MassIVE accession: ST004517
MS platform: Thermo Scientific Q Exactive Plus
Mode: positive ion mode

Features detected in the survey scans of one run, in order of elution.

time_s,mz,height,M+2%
670,620.5922,2.1e6,-
670,620.7929,1.7e6,-
670,620.9940,1.1e6,-
670,537.3126,1.1e6,-
670,531.6372,1.1e6,-
670,525.9616,9.3e5,-
670,617.1872,8.7e5,-
670,597.1733,8.0e5,-
670,603.7659,6.8e5,-
670,805.4653,6.5e5,-
670,610.3759,6.4e5,-
670,613.7816,5.7e5,-
670,606.7693,5.6e5,-
670,613.5811,5.5e5,-
670,597.3746,4.4e5,-
670,519.9985,4.4e5,-
671,620.3915,1.2e6,-
671,605.7777,8.7e5,-
671,603.5650,8.1e5,-
671,591.1199,7.8e5,-
671,605.9787,7.3e5,-
671,520.1659,7.1e5,-
671,606.9706,7.0e5,-
671,333.2634,6.5e5,-
671,590.8689,6.1e5,-
671,605.5774,6.1e5,-
671,617.3880,6.0e5,-
671,616.9858,5.3e5,-
671,617.5882,4.8e5,-
671,629.3975,1.8e6,-
671,629.5982,1.6e6,-
671,498.9620,1.5e6,-
671,629.1966,1.1e6,-
671,614.5831,9.5e5,-
671,614.7838,8.0e5,-
671,615.7762,7.9e5,-
671,527.5035,7.8e5,-
671,612.3699,6.9e5,-
671,615.9770,6.8e5,-
671,614.3821,6.7e5,-
671,487.6113,6.3e5,-
671,493.2869,6.2e5,-
671,527.6708,6.1e5,-
671,626.1933,6.1e5,-
671,625.9925,6.0e5,-
671,622.5871,5.8e5,-
671,619.1816,5.8e5,-
671,615.5746,4.8e5,-
671,622.7874,4.8e5,-
671,429.2608,4.6e5,-
671,622.3852,4.4e5,-
672,557.6639,3.2e6,-
672,534.8413,1.6e6,-
672,638.2028,1.4e6,-
672,535.0085,1.3e6,-
672,638.4033,1.2e6,-
672,551.9881,1.2e6,-
672,546.3126,1.0e6,-
672,638.0018,9.8e5,-
672,540.6370,9.6e5,-
672,624.5814,8.4e5,-
672,602.1262,7.0e5,-
672,634.9979,6.7e5,-
672,638.6045,6.7e5,-
672,634.7975,6.7e5,-
672,534.6738,6.5e5,-
672,601.8755,5.7e5,-
672,532.0033,5.6e5,-
672,623.1876,5.5e5,-
672,827.4783,5.3e5,-
672,624.7823,5.0e5,-
672,520.6516,4.9e5,-
672,532.1710,4.7e5,-
672,533.3084,4.7e5,-
672,621.3760,4.6e5,-
673,506.2777,2.2e6,-
673,542.3461,1.8e6,-
673,542.1789,1.6e6,-
673,647.2084,1.2e6,-
673,647.0081,1.2e6,-
673,623.3882,1.0e6,-
673,542.0115,9.9e5,-
673,453.2301,8.7e5,-
673,646.8070,8.1e5,-
673,613.1329,7.8e5,-
673,623.5892,6.7e5,-
673,633.3865,6.5e5,-
673,612.8816,6.1e5,-
673,527.9897,5.7e5,-
673,631.9931,5.3e5,-
674,572.3389,3.6e6,-
674,513.6375,1.9e6,-
674,549.5164,1.5e6,-
674,566.6637,1.3e6,-
674,560.9883,1.1e6,-
674,347.0760,1.1e6,-
674,549.3494,1.0e6,-
674,555.3121,9.8e5,-
674,655.8130,8.7e5,-
674,507.9621,8.3e5,-
